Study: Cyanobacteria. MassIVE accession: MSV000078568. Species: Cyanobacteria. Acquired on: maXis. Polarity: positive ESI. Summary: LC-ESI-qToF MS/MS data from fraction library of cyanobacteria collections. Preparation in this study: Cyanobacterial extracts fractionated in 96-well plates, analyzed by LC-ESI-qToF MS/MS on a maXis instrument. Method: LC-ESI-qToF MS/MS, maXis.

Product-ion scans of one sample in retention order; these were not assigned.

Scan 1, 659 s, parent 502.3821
- ++++ (over 60%): 502.3836
- ++ (5 to 25%): 89.0236, 143.0820, 165.1245, 184.8918, 223.0938, 226.9493, 229.1538, 246.1195, 299.2012, 303.0822, 320.8660, 441.2360, 496.7175, 499.2816, 500.4646, 500.5161
- + (up to 5%): 110.1026, 158.9712, 167.0867, 219.1726, 227.9497, 232.9745, 247.2416, 283.8498, 318.8844, 370.0848, 370.3298, 376.2666, 385.2643, 406.1894, 457.2176, 462.3555, 482.4769, 484.4504, 500.2766

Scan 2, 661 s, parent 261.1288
- ++++ (over 60%): 261.1293
- ++ (5 to 25%): 140.1689, 217.8928, 258.2896, 259.1096, 259.1731, 259.2764
- + (up to 5%): 68.8829, 178.0656, 181.9989, 183.0582, 188.9821, 189.9833, 233.1142, 236.0464, 259.0212, 259.0887

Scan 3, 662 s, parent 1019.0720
- ++++ (over 60%): 494.5643
- +++ (25 to 60%): 495.5678
- ++ (5 to 25%): 138.1008, 146.1115, 158.9711, 200.9532, 226.9514, 242.9296, 257.1426, 315.8919, 333.2072, 337.1421, 383.2550, 412.3895, 430.9140, 455.3045, 493.5113, 494.9979, 496.5739, 498.5775, 500.2898, 519.4141, 566.8954, 574.6472, 583.3771, 592.8219, 596.8019, 714.8130, 796.7800, 816.9098, 833.7586, 921.2651, 949.3256, 949.8436, 985.5947, 1017.1005

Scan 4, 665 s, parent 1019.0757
- ++++ (over 60%): 494.5637
- +++ (25 to 60%): 495.5632
- ++ (5 to 25%): 158.9643, 216.9216, 226.9516, 257.1460, 267.1537, 282.1056, 294.9403, 327.8705, 329.2413, 336.9279, 340.1123, 362.9094, 404.2625, 404.9430, 414.7614, 430.9109, 470.1982, 472.8948, 489.3909, 494.2089, 494.4758, 496.5722, 497.5599, 498.6978, 544.2652, 568.8894, 608.8810, 694.7374, 728.7844, 813.7847, 827.7305, 852.8593, 945.7147, 1016.5762

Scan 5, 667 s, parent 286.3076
- ++++ (over 60%): 286.3104
- ++ (5 to 25%): 127.1659, 284.1415, 284.2901, 284.3317
- + (up to 5%): 91.9140, 144.0954, 146.1140, 161.0126, 186.1489, 202.8677, 215.8969, 216.9223, 217.1062, 227.0258, 232.8773, 240.2169, 241.1431, 243.1065, 268.1532, 268.2868, 282.9217

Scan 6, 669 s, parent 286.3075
- ++++ (over 60%): 286.3106
- ++ (5 to 25%): 284.2931, 284.3246
- + (up to 5%): 148.9906, 216.9152, 241.1122, 246.1256, 247.8819, 268.3080, 271.1991, 273.1428, 284.2287

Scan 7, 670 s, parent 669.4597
- ++++ (over 60%): 669.4662
- ++ (5 to 25%): 158.9653, 226.9525, 362.9193, 666.6251, 666.9866
- + (up to 5%): 156.9876, 161.0960, 186.1326, 231.1949, 283.2617, 294.9421, 301.2142, 311.2953, 312.2973, 323.7288, 329.2413, 390.9767, 391.2050, 427.1742, 430.9188, 452.2481, 465.2142, 494.2589, 496.3052, 587.2002, 613.5651, 640.9371, 651.2769, 665.9193, 666.7155, 666.9108, 667.3925, 667.4747, 667.5483, 667.9493

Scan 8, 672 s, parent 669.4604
- ++++ (over 60%): 669.4620
- ++ (5 to 25%): 226.9522, 311.2847, 362.9276, 430.9136, 665.4055
- + (up to 5%): 137.1063, 145.0957, 158.9642, 175.9501, 198.0748, 214.1515, 216.9362, 218.1249, 235.1321, 243.1716, 301.1727, 302.9747, 311.3104, 312.2956, 319.1793, 347.0768, 385.4439, 407.2689, 422.1910, 498.8977, 521.5345, 523.7775, 566.8919, 605.5901, 631.4797, 638.7722, 666.9894, 667.4039, 667.5496, 667.7073

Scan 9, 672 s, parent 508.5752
- ++++ (over 60%): 508.5784
- ++ (5 to 25%): 111.0233, 212.2368, 226.9478, 240.2583, 256.2604, 270.3181, 306.8878, 319.2291, 349.8780, 371.1528, 389.6673, 420.8835, 439.3358, 442.3109, 465.3213, 474.3195, 490.5228, 500.4635, 500.8420, 506.2706, 506.5333, 506.5671
- + (up to 5%): 160.0947, 216.9245, 256.2988, 288.8845, 355.2327, 363.2178, 373.1653, 439.1822, 441.2910, 469.3137, 504.5455, 506.7875

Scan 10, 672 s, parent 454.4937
- ++++ (over 60%): 452.5187, 454.5000
- ++ (5 to 25%): 88.9879, 202.2163, 226.2515, 226.9538, 228.2388, 228.2749, 229.2742, 251.1591, 252.8719, 254.2912, 259.2981, 261.0219, 278.0588, 301.1968, 320.3466, 321.2341, 322.2486, 323.2419, 324.2875, 325.3635, 374.3388, 388.8427, 389.1764, 395.4478, 403.3265, 413.2751, 415.2762, 418.3845, 436.3376, 436.4818, 438.4811, 451.3563, 452.2437, 452.4714

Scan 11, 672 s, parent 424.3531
- ++++ (over 60%): 424.3554
- ++ (5 to 25%): 203.1362, 219.1732, 298.2106, 355.2804, 395.1510, 409.3319
- + (up to 5%): 176.1455, 216.9224, 218.1955, 220.1779, 226.9514, 227.9563, 252.1409, 254.1483, 255.1552, 281.1103, 282.1924, 310.2167, 312.2346, 352.2495, 353.2572, 354.1009, 354.2697, 357.1327, 386.1436, 387.0749, 394.3155, 408.3398, 421.3777, 422.3914

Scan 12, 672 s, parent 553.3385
- ++++ (over 60%): 497.2785
- +++ (25 to 60%): 498.2839
- ++ (5 to 25%): 376.3195, 441.2146, 499.2890, 550.6315, 551.3536, 551.6355
- + (up to 5%): 128.9518, 140.0723, 157.1023, 168.0940, 172.1275, 195.1142, 199.2107, 213.8693, 226.9530, 262.7288, 265.9612, 270.3182, 282.3114, 283.3168, 295.0461, 298.3438, 336.9339, 401.0635, 440.4336, 442.2232, 454.5108, 461.2520, 482.2669, 489.2938, 497.3874, 509.2950, 520.5805, 539.3269

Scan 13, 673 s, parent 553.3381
- ++++ (over 60%): 497.2774
- +++ (25 to 60%): 498.2791
- ++ (5 to 25%): 184.8938, 216.9197, 226.9480, 298.3472, 340.3568, 412.3208, 437.8145, 441.2162, 442.2191, 499.2841, 500.0539, 515.2931, 550.5817, 550.6336, 551.3412, 551.4224, 551.6359
- + (up to 5%): 107.0872, 111.0254, 157.0648, 176.1534, 217.1472, 299.3587, 310.3384, 312.3048, 339.2465, 385.1821, 443.2289, 446.3127, 455.3160, 488.8668, 516.2938, 527.9807, 550.5278

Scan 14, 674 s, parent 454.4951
- ++++ (over 60%): 452.5168, 454.4967
- ++ (5 to 25%): 90.9909, 101.0720, 158.9631, 184.8892, 227.2593, 237.1178, 241.2698, 255.2887, 282.3094, 306.2223, 322.2550, 328.3426, 341.1589, 364.9950, 452.2352, 452.2987
- + (up to 5%): 189.0108, 226.2597, 228.0644, 230.2455, 254.2858, 323.2565, 326.3406, 377.3675, 385.1721, 385.2250, 415.3427, 434.3734, 450.9664, 451.3553

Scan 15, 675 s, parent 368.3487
- ++++ (over 60%): 282.3142, 326.3398, 368.3497
- ++ (5 to 25%): 101.0580, 123.0789, 149.9955, 184.8895, 191.8421, 232.0943, 252.8749, 264.8685, 282.9785, 283.3158, 301.0793, 308.3677, 325.1840, 327.3443, 328.3412, 334.7892, 366.2278
- + (up to 5%): 138.1732, 217.9603, 268.2900, 288.8167, 301.2140, 308.3259, 309.3333, 312.3306, 314.3339, 320.8561, 324.3089, 325.3166

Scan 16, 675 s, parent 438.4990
- ++++ (over 60%): 438.5029
- ++ (5 to 25%): 371.1632, 436.7657
- + (up to 5%): 107.0069, 204.0826, 214.2565, 236.9952, 242.2507, 243.2926, 244.9561, 258.3087, 265.9676, 272.3210, 285.2966, 292.9918, 303.1202, 321.8544, 346.8024, 350.3955, 360.3220, 369.1319, 369.1586, 370.1420, 370.1688, 395.3171, 399.2441, 436.4954

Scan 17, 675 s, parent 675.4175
- ++++ (over 60%): 675.4199
- ++ (5 to 25%): 129.9870, 130.0660, 146.1139, 158.9626, 185.8909, 200.9560, 212.1556, 226.9486, 241.1802, 266.8316, 299.1590, 303.0301, 321.2448, 327.1608, 362.9257, 369.0860, 382.2816, 383.9020, 413.2629, 439.1563, 441.2817, 457.0131, 467.5347, 494.5703, 507.1190, 524.8118, 604.3907, 606.4963, 615.1530, 631.4045, 635.4014, 639.3857, 644.8978, 652.1909, 673.3965

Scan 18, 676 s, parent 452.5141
- ++++ (over 60%): 452.5172
- ++ (5 to 25%): 139.1317, 144.9807, 175.1432, 188.9834, 196.1217, 214.2536, 226.2467, 242.2879, 254.2838, 262.0291, 311.1804, 323.2527, 331.7048, 350.9658, 352.8137, 382.3049, 413.2682, 414.2668, 449.4884, 450.3559, 450.7466
- + (up to 5%): 282.1389, 382.2115

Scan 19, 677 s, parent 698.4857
- ++++ (over 60%): 226.9520
- +++ (25 to 60%): 362.9255, 430.9146, 566.8844
- ++ (5 to 25%): 158.9670, 196.1886, 200.9475, 255.1392, 263.1547, 269.9550, 299.1968, 306.1700, 311.2853, 312.2872, 326.8657, 342.8556, 372.0167, 388.8505, 420.8916, 424.9720, 428.9279, 462.2140, 492.3006, 498.8619, 498.8980, 627.4950, 633.4615, 653.4418, 663.4662, 664.9119, 667.4089, 669.4774, 684.6290, 694.4169, 696.5320, 696.6504

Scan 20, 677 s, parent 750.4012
- ++++ (over 60%): 709.3787
- +++ (25 to 60%): 710.3839, 711.3787
- ++ (5 to 25%): 226.9532, 495.5710, 712.3821, 746.8508, 747.8512
- + (up to 5%): 430.9165, 693.3497, 694.3554, 750.3978

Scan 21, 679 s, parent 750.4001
- ++++ (over 60%): 709.3778
- +++ (25 to 60%): 710.3844, 711.3802
- ++ (5 to 25%): 712.3798, 746.8446, 747.8505
- + (up to 5%): 362.9276, 447.9245, 494.5688, 601.1905, 693.3459, 713.3847, 747.5187, 748.6255, 748.6656

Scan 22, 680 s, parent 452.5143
- ++++ (over 60%): 452.5183
- ++ (5 to 25%): 178.9829, 226.9479, 254.2851, 337.8549, 385.1799, 392.6940, 413.2578, 436.4163
- + (up to 5%): 144.9926, 214.2507, 218.7896, 227.2536, 229.2681, 242.9388, 254.0341, 259.0161, 261.0185, 265.1794, 318.2661, 320.8703, 325.1516, 352.8051, 362.9067, 363.2745, 377.3480, 393.2068, 404.7625, 413.1819, 414.1371, 449.0285, 449.1911, 449.3654, 450.2535, 450.3748, 450.5123

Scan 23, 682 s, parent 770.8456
- ++++ (over 60%): 226.9511, 430.9183
- +++ (25 to 60%): 158.9651, 498.9022, 566.8818
- ++ (5 to 25%): 86.0778, 147.1164, 234.1972, 242.9203, 248.0963, 273.1263, 294.9380, 302.2131, 336.9339, 341.2105, 361.9597, 362.2664, 362.9238, 363.9238, 393.2268, 417.0097, 444.0789, 498.7020, 523.6136, 583.3771, 620.6790, 634.8639, 705.5004, 706.6376, 707.6342, 735.4451, 747.6331, 766.7173, 767.8143, 768.4486, 769.3094

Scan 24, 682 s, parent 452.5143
- ++++ (over 60%): 452.5182
- ++ (5 to 25%): 132.9829, 156.1757, 167.0352, 178.9884, 185.0589, 217.1062, 226.2520, 242.2849, 242.9823, 254.2817, 259.0290, 282.3211, 327.1105, 366.3994, 371.1628, 385.1783, 395.2183, 400.4819, 405.2312, 409.1064, 425.3497, 450.3184, 450.7448
- + (up to 5%): 372.1544, 436.4893

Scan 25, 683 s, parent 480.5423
- ++++ (over 60%): 480.5474
- ++ (5 to 25%): 228.2315, 242.2787, 256.2598, 286.3161, 441.3002
- + (up to 5%): 175.0669, 211.1076, 226.9498, 229.2321, 257.2994, 258.2801, 263.1084, 270.3117, 284.2917, 346.9471, 375.2019, 413.2606, 442.2942, 443.3339, 447.0700, 463.2631, 477.3411, 478.5061, 478.5279

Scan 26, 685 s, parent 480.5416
- ++++ (over 60%): 480.5432
- ++ (5 to 25%): 256.2941, 441.2992, 477.2888
- + (up to 5%): 116.1130, 135.1350, 150.9281, 157.0898, 169.7882, 207.1762, 215.1255, 218.0485, 226.9484, 228.2256, 254.2817, 256.2610, 261.0829, 265.1633, 273.1526, 358.9596, 385.2250, 404.1142, 408.3218, 435.3736, 447.2589, 476.3288, 478.2197, 478.5390

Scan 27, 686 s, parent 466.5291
- ++++ (over 60%): 466.5313
- ++ (5 to 25%): 90.9700, 128.1395, 158.9627, 196.9225, 214.2507, 226.9510, 252.8746, 257.2544, 265.9839, 269.0860, 276.2466, 277.1867, 352.8810, 357.8783, 361.1385, 387.1532, 399.2004, 406.2374, 427.2974, 461.7479, 463.2796, 464.3232, 464.4202, 464.5266

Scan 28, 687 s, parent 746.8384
- ++++ (over 60%): 709.3781
- +++ (25 to 60%): 710.3840, 746.8474
- ++ (5 to 25%): 132.9852, 155.9619, 200.9532, 201.0971, 226.9507, 242.9389, 247.0882, 259.1731, 268.9555, 270.9730, 351.0665, 381.1618, 382.1883, 384.3584, 442.8006, 461.2844, 472.9206, 480.5509, 492.5347, 494.5618, 512.7186, 519.3643, 540.8995, 548.2278, 549.3794, 566.8925, 587.8801, 693.3456, 694.3506, 711.3638, 717.5826, 744.8323, 745.2950

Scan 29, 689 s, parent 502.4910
- ++++ (over 60%): 502.4936
- ++ (5 to 25%): 158.9634, 184.8863, 185.0345, 203.1420, 226.9497, 227.9579, 267.1165, 268.1122, 269.1098, 469.2537, 500.3927
- + (up to 5%): 91.0516, 185.0941, 217.1560, 220.9586, 232.1003, 247.1632, 265.9542, 270.1169, 296.9875, 311.3103, 315.1247, 320.8657, 323.2453, 354.2356, 401.2069, 403.1865, 412.2763, 413.2022, 437.2296, 471.2492, 482.4241, 499.3575, 499.5911, 500.5179

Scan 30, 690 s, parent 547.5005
- ++++ (over 60%): 547.5050
- ++ (5 to 25%): 103.0503, 123.0810, 140.0675, 144.0715, 174.1175, 242.9202, 254.9516, 276.9514, 284.3192, 374.0884, 380.0823, 409.2874, 414.2667, 447.2969, 449.8386, 459.3474, 481.2489, 502.4930, 503.4969, 504.5070, 504.7509, 505.3994, 511.8265, 544.3741, 544.5122, 544.5536, 545.3130, 545.3653, 545.5108

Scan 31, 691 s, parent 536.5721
- ++++ (over 60%): 536.5725
- +++ (25 to 60%): 284.2946
- ++ (5 to 25%): 200.9517, 226.9557, 249.1728, 252.2641, 253.8724, 254.2784, 254.3070, 264.1111, 265.9531, 268.9684, 278.2811, 299.1864, 309.2944, 318.7941, 322.3299, 341.1147, 388.3247, 400.8322, 451.4228, 454.8203, 456.4133, 466.5491, 482.5246, 494.5550, 496.2338, 518.5594, 520.5891, 521.5679, 533.6063, 534.3221, 534.4416, 534.5634, 534.5774, 534.8350

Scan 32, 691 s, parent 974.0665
- ++++ (over 60%): 494.5630
- +++ (25 to 60%): 226.9514, 495.5683
- ++ (5 to 25%): 158.9652, 227.9501, 294.9389, 362.9230, 385.1585, 388.0071, 400.8999, 429.1504, 430.9122, 432.9156, 465.2090, 479.3734, 496.5714, 498.8985, 566.8809, 702.8660, 703.9943, 771.5628, 838.8428, 868.8106, 969.7452
- + (up to 5%): 185.1888, 231.0797, 285.1755, 315.2271, 387.2352, 401.9486, 480.5222, 481.0045, 495.2191, 495.3741, 697.2936, 902.7480

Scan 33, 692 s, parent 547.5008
- ++++ (over 60%): 547.5045
- ++ (5 to 25%): 503.4997, 544.5368, 545.3687
- + (up to 5%): 133.1023, 145.0670, 187.0569, 226.9518, 233.1507, 242.9328, 267.0984, 270.3215, 282.2808, 301.7187, 302.7324, 324.3306, 343.1285, 371.1230, 391.0200, 457.8305, 464.5166, 465.1154, 481.2571, 481.8651, 488.7834, 533.3906, 544.2836, 544.3254, 545.1243, 545.4901, 545.5406

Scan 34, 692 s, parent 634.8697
- ++++ (over 60%): 226.9492, 362.9260, 430.9153
- +++ (25 to 60%): 158.9642
- ++ (5 to 25%): 119.0826, 121.0648, 133.1023, 160.0746, 184.1991, 197.1320, 211.1481, 223.2008, 227.9524, 228.9670, 255.2061, 281.1537, 282.3162, 283.2625, 294.9420, 338.3418, 349.1042, 363.0865, 363.9352, 395.3489, 399.2228, 418.1769, 431.9188, 432.9208, 433.8967, 495.8441, 498.9014, 565.2922, 595.4415, 599.3962, 632.4059, 632.5793

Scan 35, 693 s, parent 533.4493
- ++++ (over 60%): 533.4539
- ++ (5 to 25%): 226.9505, 398.3616
- + (up to 5%): 117.0543, 158.9653, 179.1083, 209.1346, 238.9972, 268.0393, 270.3093, 273.7913, 284.2937, 299.2213, 309.3054, 322.3518, 331.0495, 352.3565, 352.8103, 362.9271, 369.1743, 380.3452, 398.9384, 399.3720, 417.2539, 430.9159, 453.7870, 462.5140, 464.1848, 473.3893, 475.4085, 508.2809, 530.5295, 531.3895, 531.4573

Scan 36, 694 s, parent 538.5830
- ++++ (over 60%): 536.5768
- +++ (25 to 60%): 284.2945, 538.5865
- ++ (5 to 25%): 132.9853, 158.9597, 200.9562, 226.9504, 230.1250, 254.2798, 265.9582, 268.2903, 268.3138, 276.1608, 282.3229, 284.3362, 285.2994, 312.1328, 320.8596, 323.2636, 334.9425, 348.3760, 357.1486, 362.9640, 363.9239, 422.4654, 497.2901, 497.3789, 520.5264, 520.5804, 521.5803, 535.2626, 535.3738, 535.4665, 535.5490, 535.6132, 536.4648

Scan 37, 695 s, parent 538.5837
- ++++ (over 60%): 536.5758
- ++ (5 to 25%): 121.0955, 158.9686, 175.1485, 184.0019, 200.8404, 200.9543, 212.1991, 226.9525, 256.2598, 265.9612, 266.9813, 268.2988, 284.2928, 285.1488, 337.1750, 359.3174, 404.9188, 453.7729, 457.4601, 466.5457, 469.1413, 469.3396, 469.9132, 480.8956, 481.2536, 492.5420, 493.5498, 495.5353, 496.9969, 502.5002, 520.5941, 534.8578, 535.4634, 536.4677, 538.5845

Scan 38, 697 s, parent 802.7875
- ++++ (over 60%): 226.9505
- +++ (25 to 60%): 277.1708
- ++ (5 to 25%): 60.9387, 111.0184, 134.9615, 143.0486, 158.9666, 227.9581, 228.9579, 233.1688, 256.0985, 265.0143, 274.1435, 278.1713, 321.2555, 327.1824, 338.3454, 362.9216, 362.9637, 420.9079, 427.2315, 430.9063, 440.8387, 452.2733, 498.8963, 523.6060, 533.4594, 549.5052, 560.5702, 566.8916, 587.3928, 596.4276, 661.5863, 676.4108, 798.5560, 799.3380

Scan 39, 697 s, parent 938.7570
- ++++ (over 60%): 226.9504
- ++ (5 to 25%): 54.0224, 158.9613, 225.1017, 228.9579, 234.1240, 277.1768, 282.1088, 291.1653, 321.2376, 362.9259, 364.9379, 420.8859, 425.1403, 430.9164, 431.0202, 494.5671, 503.2583, 504.2367, 505.2519, 519.4911, 547.5196, 564.8899, 606.2661, 659.2889, 659.3627, 660.2621, 661.2844, 729.0848, 773.7869, 802.7626, 838.8347, 856.0526, 873.3336, 906.8129, 910.2742

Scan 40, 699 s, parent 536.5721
- ++++ (over 60%): 536.5739
- ++ (5 to 25%): 284.2930, 533.4512, 534.4542, 534.5633
- + (up to 5%): 129.9911, 158.1616, 158.9693, 200.9503, 226.9506, 240.2631, 254.3070, 256.2614, 268.3030, 282.3194, 283.3134, 334.9240, 335.1352, 336.8388, 349.3160, 353.0604, 354.3405, 362.9295, 364.3374, 399.3554, 423.4144, 445.7032, 467.1948, 472.3826, 495.3697, 519.7088, 520.5076, 532.5403, 533.3280, 533.3648, 534.3381
